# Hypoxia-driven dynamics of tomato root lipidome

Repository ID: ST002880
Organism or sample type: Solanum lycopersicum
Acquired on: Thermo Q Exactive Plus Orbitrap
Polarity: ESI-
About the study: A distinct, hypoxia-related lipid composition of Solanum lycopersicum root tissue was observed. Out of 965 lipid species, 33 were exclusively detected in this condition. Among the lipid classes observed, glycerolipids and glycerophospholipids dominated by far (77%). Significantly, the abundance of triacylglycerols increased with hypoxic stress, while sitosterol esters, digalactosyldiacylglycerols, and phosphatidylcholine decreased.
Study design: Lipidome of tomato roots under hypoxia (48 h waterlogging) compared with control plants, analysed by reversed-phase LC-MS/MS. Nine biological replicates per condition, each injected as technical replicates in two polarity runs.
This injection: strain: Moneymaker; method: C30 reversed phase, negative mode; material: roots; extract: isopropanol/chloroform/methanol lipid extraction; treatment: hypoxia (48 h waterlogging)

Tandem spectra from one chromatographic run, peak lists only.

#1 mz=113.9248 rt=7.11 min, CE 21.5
  68.994	303
  69.998	298
  74.079	12
  74.928	16
  97.930	99
  113.925	999

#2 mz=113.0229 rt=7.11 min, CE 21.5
  68.994	999

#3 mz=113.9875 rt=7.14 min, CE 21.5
  68.994	999
  69.997	866
  97.930	315
  113.987	208

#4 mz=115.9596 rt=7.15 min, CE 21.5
  99.924	999
  115.961	61

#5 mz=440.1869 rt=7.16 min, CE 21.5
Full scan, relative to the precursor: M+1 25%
  99.924	526
  100.140	138
  115.919	489
  144.922	339
  186.911	145
  214.970	177
  395.189	999
  419.075	189

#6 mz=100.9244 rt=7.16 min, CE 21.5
  61.923	13
  100.924	999

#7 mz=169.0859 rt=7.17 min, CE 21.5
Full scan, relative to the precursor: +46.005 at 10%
  50.002	84
  62.938	77
  69.969	74
  71.049	80
  125.096	999
  167.218	80
  169.086	284

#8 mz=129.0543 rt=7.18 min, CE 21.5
  54.398	260
  64.069	300
  71.227	999
  71.231	637
  83.140	266
  89.902	278
  94.945	262
  108.838	276

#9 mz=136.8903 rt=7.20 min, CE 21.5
  79.079	28
  93.033	61
  102.020	33
  136.890	999

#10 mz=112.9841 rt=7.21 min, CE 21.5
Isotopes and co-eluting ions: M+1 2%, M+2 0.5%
  68.994	999
  112.984	100

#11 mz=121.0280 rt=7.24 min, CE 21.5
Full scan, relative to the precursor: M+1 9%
  58.907	33
  69.976	33
  121.028	999

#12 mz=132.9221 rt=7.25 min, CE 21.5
  71.052	24
  100.932	59
  115.919	999
  116.920	48
  132.922	204

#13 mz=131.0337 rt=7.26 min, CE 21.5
  70.961	431
  70.965	200
  87.044	463
  99.924	701
  113.925	999
  131.034	220

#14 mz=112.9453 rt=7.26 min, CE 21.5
  68.994	999

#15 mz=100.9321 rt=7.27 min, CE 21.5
  99.924	357
  100.899	8
  100.924	448
  100.932	999

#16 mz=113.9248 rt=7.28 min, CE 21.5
  68.994	346
  69.998	326
  70.941	115
  97.930	106
  113.925	999

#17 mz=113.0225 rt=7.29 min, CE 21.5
  68.994	999
  70.432	20

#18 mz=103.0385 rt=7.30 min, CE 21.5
  57.033	824
  59.049	179
  99.924	214
  100.924	999
  103.039	451

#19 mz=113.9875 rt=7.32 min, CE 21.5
  68.994	999
  69.998	760
  97.930	350
  113.987	144

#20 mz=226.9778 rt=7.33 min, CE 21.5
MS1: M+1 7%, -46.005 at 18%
  68.994	80
  97.949	28
  112.984	999

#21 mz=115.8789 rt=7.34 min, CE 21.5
  99.924	999
  115.879	60

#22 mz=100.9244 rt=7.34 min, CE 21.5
  99.924	372
  100.898	9
  100.924	447
  100.932	999
  100.963	7

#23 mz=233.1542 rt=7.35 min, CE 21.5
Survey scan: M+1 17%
  51.886	12
  52.489	16
  52.815	15
  67.611	18
  70.919	87
  83.049	24
  95.688	17
  193.622	15
  233.154	999

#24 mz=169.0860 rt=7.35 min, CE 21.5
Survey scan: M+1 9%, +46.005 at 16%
  70.905	453
  70.908	130
  80.116	72
  103.970	83
  125.096	999
  169.086	427

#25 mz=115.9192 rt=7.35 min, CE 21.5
  99.924	103
  115.919	999

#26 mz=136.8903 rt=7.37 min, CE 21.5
  51.041	26
  75.032	33
  93.033	84
  93.044	51
  136.890	999

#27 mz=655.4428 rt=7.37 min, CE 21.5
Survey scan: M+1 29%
  65.941	51
  88.926	44
  173.080	54
  213.757	49
  255.232	56
  417.214	118
  499.362	140
  655.443	999

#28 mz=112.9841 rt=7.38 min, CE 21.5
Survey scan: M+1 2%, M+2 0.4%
  68.994	999
  112.984	97

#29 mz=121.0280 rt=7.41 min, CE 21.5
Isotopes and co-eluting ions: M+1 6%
  54.500	27
  66.877	26
  70.813	178
  72.550	24
  79.804	28
  97.575	31
  100.206	26
  101.747	30
  107.673	28
  111.515	29
  121.028	999

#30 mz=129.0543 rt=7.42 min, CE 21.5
  85.028	798
  98.007	450
  99.924	999
  113.031	469

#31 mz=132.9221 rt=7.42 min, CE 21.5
  100.932	73
  115.919	999
  116.919	46
  132.922	197

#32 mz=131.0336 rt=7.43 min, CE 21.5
  70.960	228
  70.964	166
  85.064	96
  87.044	283
  99.924	554
  102.098	80
  113.023	65
  113.925	999

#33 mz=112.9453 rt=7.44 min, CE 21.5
  68.994	999

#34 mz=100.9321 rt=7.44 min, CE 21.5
  64.929	5
  100.932	999

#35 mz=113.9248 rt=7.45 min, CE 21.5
  68.994	384
  69.998	276
  70.940	95
  97.930	102
  113.925	999

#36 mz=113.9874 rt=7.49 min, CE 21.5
  61.984	45
  68.994	999
  69.997	786
  70.922	249
  97.930	334
  113.987	200

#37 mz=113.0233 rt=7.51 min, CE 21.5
  68.994	999

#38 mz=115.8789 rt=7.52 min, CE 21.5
  99.924	999
  115.878	74

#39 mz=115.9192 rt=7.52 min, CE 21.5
  99.924	100
  115.919	999

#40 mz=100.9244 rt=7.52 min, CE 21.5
  71.020	12
  100.924	999
